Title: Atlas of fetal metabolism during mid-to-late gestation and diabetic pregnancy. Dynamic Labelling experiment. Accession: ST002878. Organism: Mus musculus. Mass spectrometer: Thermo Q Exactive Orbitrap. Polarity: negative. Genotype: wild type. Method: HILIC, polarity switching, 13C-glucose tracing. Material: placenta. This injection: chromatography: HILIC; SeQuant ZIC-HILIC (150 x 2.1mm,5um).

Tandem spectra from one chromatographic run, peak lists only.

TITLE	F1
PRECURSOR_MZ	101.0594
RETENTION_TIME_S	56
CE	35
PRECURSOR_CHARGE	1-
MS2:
56.994, 15
101.059, 999

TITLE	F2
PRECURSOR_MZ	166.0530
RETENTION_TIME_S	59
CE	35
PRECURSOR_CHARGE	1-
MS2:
79.956, 349
80.964, 31
166.053, 999

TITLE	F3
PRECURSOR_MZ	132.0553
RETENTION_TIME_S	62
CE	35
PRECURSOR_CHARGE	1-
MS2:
91.029, 66
106.040, 83
115.919, 999
127.135, 54

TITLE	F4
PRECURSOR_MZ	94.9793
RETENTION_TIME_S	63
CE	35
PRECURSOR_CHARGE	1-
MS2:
76.969, 999
94.979, 904

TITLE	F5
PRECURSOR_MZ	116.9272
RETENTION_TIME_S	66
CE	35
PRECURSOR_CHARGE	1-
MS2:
60.992, 15
73.028, 156
99.007, 16
99.925, 191
116.927, 999

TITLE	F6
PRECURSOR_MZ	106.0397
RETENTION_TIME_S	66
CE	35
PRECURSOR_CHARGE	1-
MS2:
64.018, 79
65.013, 136
70.030, 16
106.040, 999

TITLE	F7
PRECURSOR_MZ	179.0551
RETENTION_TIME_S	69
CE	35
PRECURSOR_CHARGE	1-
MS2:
55.910, 204
87.007, 388
90.922, 370
92.062, 266
108.933, 999
161.044, 353
179.056, 660

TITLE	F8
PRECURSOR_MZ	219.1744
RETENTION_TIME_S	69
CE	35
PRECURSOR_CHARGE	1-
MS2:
70.887, 7
93.002, 8
122.846, 9
162.823, 9
219.175, 999

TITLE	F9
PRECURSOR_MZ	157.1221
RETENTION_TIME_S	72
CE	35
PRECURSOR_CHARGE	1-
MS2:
51.953, 15
113.059, 134
130.040, 63
134.971, 22
149.037, 18
157.122, 999

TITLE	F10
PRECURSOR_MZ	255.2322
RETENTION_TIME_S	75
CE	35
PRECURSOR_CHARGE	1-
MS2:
166.052, 22
255.232, 999

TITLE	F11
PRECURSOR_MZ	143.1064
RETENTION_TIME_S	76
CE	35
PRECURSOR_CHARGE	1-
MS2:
54.016, 24
99.044, 167
99.080, 33
100.925, 68
143.106, 999

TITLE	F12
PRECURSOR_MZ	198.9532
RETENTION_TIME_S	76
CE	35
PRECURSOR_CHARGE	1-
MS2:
55.896, 68
92.865, 75
93.070, 105
95.049, 84
111.080, 139
128.995, 260
141.955, 87
180.942, 330
198.954, 999

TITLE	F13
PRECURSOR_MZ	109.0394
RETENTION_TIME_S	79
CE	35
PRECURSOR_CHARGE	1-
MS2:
56.553, 790
60.130, 935
106.000, 999

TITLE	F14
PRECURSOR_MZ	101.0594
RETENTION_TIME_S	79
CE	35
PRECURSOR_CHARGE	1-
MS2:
56.994, 10
91.186, 12
91.342, 11
97.441, 12
101.059, 999

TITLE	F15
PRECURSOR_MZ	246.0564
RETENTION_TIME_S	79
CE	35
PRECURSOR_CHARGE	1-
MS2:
71.104, 48
79.956, 73
166.053, 824
196.064, 999

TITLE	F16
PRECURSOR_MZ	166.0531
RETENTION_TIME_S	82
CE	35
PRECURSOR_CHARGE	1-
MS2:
79.956, 335
80.964, 31
166.053, 999

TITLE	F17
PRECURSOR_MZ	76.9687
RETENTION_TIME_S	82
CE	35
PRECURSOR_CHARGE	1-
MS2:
59.966, 9
76.969, 999

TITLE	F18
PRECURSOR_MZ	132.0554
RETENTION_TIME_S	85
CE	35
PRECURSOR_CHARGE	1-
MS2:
57.319, 36
69.623, 42
80.835, 52
83.968, 48
88.747, 48
91.504, 45
115.919, 999

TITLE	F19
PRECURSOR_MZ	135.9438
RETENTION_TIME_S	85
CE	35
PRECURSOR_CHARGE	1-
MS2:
108.045, 26
109.941, 999
135.944, 684

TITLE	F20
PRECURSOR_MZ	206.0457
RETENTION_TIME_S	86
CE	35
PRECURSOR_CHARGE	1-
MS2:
79.956, 76
166.053, 999

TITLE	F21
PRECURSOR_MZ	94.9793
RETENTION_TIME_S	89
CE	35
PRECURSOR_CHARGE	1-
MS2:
76.969, 999
94.979, 897

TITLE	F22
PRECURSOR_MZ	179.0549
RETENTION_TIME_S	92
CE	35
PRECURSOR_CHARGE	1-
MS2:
87.007, 611
90.923, 595
108.933, 704
179.056, 999

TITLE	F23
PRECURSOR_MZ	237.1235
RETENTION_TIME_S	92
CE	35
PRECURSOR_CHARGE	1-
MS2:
79.057, 13
145.093, 13
153.860, 13
178.093, 13
192.108, 16
193.134, 149
237.124, 999

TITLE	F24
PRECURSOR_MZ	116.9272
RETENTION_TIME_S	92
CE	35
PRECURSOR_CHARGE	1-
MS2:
73.028, 307
99.007, 34
99.925, 198
116.927, 999

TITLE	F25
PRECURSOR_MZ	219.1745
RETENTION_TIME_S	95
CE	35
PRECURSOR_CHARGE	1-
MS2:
67.907, 7
113.122, 8
219.175, 999

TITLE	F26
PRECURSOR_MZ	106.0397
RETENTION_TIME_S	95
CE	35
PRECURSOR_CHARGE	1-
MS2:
53.162, 19
58.242, 24
64.018, 81
65.013, 127
71.435, 22
72.601, 24
77.500, 24
91.184, 26
92.706, 23
98.510, 24
106.040, 999

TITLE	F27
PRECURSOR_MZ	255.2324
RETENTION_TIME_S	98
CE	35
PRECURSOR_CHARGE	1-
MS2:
255.177, 6
255.232, 999
255.288, 7

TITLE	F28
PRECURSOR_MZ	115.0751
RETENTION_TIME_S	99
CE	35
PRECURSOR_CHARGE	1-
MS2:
59.013, 41
71.012, 233
71.049, 195
85.944, 38
115.075, 999

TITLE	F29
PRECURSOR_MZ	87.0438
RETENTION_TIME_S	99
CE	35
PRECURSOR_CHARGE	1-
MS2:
51.892, 860
55.676, 755
56.253, 794
56.783, 760
60.607, 931
69.166, 999

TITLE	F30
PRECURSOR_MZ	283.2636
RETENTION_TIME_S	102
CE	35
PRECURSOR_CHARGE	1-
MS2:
283.263, 999
283.328, 7
